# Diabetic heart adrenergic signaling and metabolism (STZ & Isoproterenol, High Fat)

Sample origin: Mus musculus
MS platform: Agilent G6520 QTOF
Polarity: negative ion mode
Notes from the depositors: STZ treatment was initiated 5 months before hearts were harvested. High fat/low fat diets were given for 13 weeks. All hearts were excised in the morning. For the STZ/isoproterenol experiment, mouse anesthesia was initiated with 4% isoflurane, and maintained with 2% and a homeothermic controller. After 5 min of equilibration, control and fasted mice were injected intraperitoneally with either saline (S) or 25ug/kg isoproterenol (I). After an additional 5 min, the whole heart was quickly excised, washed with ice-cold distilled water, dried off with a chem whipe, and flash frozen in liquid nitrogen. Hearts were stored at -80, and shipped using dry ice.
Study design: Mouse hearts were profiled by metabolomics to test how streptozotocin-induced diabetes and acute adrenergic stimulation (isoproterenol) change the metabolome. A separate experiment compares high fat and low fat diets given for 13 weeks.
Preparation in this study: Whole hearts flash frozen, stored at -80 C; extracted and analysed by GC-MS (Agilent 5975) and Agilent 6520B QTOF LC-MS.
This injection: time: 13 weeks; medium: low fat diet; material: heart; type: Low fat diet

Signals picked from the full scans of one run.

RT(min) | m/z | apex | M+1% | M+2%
17.95 | 463.262 | 1.0e3 | - | -
17.97 | 198.949 | 1.7e3 | - | -
17.99 | 174.951 | 1.2e3 | - | -
17.99 | 155.943 | 7.8e2 | - | -
18.00 | 134.890 | 1.1e3 | - | -
18.02 | 116.956 | 1.4e3 | - | -
18.02 | 336.890 | 1.2e3 | - | -
18.07 | 310.895 | 2.1e3 | - | -
18.07 | 434.288 | 1.3e3 | - | -
18.07 | 203.061 | 1.2e3 | - | -
18.07 | 470.241 | 8.0e2 | - | -
18.10 | 196.899 | 1.8e3 | - | -
18.10 | 194.905 | 1.5e3 | - | -
18.10 | 488.269 | 7.9e2 | - | -
18.12 | 366.880 | 8.9e2 | - | -
18.15 | 214.910 | 2.1e3 | - | -
18.17 | 229.078 | 1.8e3 | - | -
18.17 | 239.031 | 7.7e2 | - | -
18.19 | 217.080 | 1.4e3 | - | -
18.19 | 315.174 | 9.8e2 | - | -
18.20 | 315.169 | 8.9e2 | - | -
18.22 | 174.952 | 1.2e3 | - | -
18.22 | 959.961 | 9.6e2 | - | -
18.25 | 292.885 | 3.5e3 | - | -
18.25 | 308.071 | 8.6e2 | - | -
18.27 | 463.263 | 9.6e2 | - | -
18.27 | 345.089 | 8.1e2 | - | -
18.29 | 447.053 | 1.2e3 | - | -
18.29 | 435.270 | 1.1e3 | - | -
18.29 | 304.055 | 9.1e2 | - | -
18.30 | 252.049 | 2.8e3 | - | -
18.30 | 364.881 | 2.0e3 | - | -
18.30 | 307.073 | 9.7e2 | - | -
18.30 | 274.875 | 9.0e2 | - | -
18.30 | 390.246 | 8.2e2 | - | -
18.32 | 134.886 | 8.0e2 | - | -
18.34 | 231.092 | 1.0e3 | - | -
18.35 | 274.045 | 8.5e2 | - | -
18.35 | 444.234 | 7.9e2 | - | -
18.37 | 234.917 | 3.6e3 | - | -
